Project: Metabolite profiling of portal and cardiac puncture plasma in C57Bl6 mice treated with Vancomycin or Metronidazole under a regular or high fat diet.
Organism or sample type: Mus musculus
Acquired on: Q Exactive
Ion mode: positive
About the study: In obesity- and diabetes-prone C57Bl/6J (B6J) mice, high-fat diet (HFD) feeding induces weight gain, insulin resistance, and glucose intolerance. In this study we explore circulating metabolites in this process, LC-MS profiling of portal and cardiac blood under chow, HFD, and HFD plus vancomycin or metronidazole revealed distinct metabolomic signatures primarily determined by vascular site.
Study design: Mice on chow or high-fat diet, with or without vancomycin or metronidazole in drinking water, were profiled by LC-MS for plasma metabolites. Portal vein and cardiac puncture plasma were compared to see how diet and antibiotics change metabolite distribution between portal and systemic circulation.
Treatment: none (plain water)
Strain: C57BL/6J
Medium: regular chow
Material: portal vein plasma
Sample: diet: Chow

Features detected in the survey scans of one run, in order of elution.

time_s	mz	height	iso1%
109	423.239	3.7e5	-
109	284.292	2.9e5	-
109	626.263	2.2e5	-
109	108.057	2.0e5	-
110	245.173	1.3e6	-
110	438.193	8.5e5	-
110	254.210	5.4e5	-
110	133.064	5.3e5	-
110	251.126	4.9e5	-
110	108.080	3.3e5	-
110	348.199	3.2e5	-
110	223.987	2.4e5	-
110	91.054	2.3e5	-
110	208.168	1.3e6	-
110	209.152	1.1e6	-
110	211.132	8.5e5	-
110	408.220	7.0e5	-
110	248.184	5.7e5	-
110	173.131	4.6e5	-
110	331.209	4.6e5	-
110	202.143	4.1e5	-
110	232.026	3.9e5	-
110	522.220	3.5e5	-
110	359.203	3.2e5	-
110	256.225	2.9e5	-
110	163.147	2.8e5	-
110	111.019	2.6e5	-
110	170.153	2.3e5	-
110	253.142	2.5e6	14
110	198.184	1.6e6	14
110	378.282	1.6e6	26
110	611.245	1.2e6	38
110	209.176	7.1e5	-
110	191.142	5.1e5	-
110	211.168	4.6e5	-
110	234.132	3.6e5	-
110	78.802	2.6e5	-
110	413.175	2.5e5	-
110	160.123	2.5e5	-
110	192.150	2.5e5	-
110	83.278	2.4e5	-
111	350.251	2.8e6	17
111	269.135	2.3e6	20
111	264.179	2.0e6	-
111	286.163	1.5e6	-
111	373.183	1.0e6	-
111	404.216	6.2e5	-
111	293.134	4.8e5	-
111	81.069	4.4e5	-
111	445.240	3.8e5	-
111	529.334	3.7e5	-
111	279.121	3.5e5	-
111	494.189	3.4e5	-
111	665.239	2.7e5	-
111	193.158	2.7e5	-
111	302.157	2.1e5	-
111	336.323	5.6e5	-
111	73.264	3.9e5	-
111	310.308	3.8e5	-
111	243.140	3.0e5	-
111	302.194	2.5e5	-
111	237.183	2.4e5	-
111	657.285	2.3e5	-
111	231.157	1.3e6	16
111	479.198	7.4e5	-
111	274.164	6.7e5	-
111	105.069	5.4e5	-
111	394.204	4.9e5	-
111	143.069	2.5e5	-
111	346.256	3.5e5	-
111	277.141	3.3e5	-
111	480.277	2.9e5	-
111	335.230	2.9e5	-
111	283.173	2.6e5	-
112	625.260	5.6e5	-
112	359.167	4.4e5	-
112	151.111	3.5e5	-
112	345.188	2.7e5	-
112	345.152	2.6e5	-
112	478.194	2.8e6	-
112	242.137	1.9e6	-
112	283.188	1.8e6	22
112	336.235	1.8e6	21
112	239.126	1.4e6	-
112	197.116	1.2e6	21
112	228.122	6.2e5	-
112	378.355	4.9e5	-
112	364.266	4.9e5	-
112	317.193	4.2e5	-
112	129.054	4.2e5	-
112	147.064	3.6e5	-
112	272.148	2.2e5	-
112	341.191	1.3e6	21
112	192.137	7.3e5	-
112	305.212	3.3e5	-
112	282.277	3.0e5	-
112	380.188	2.3e5	-
112	329.147	2.0e5	-
112	155.069	2.7e6	12
112	374.140	1.8e6	20
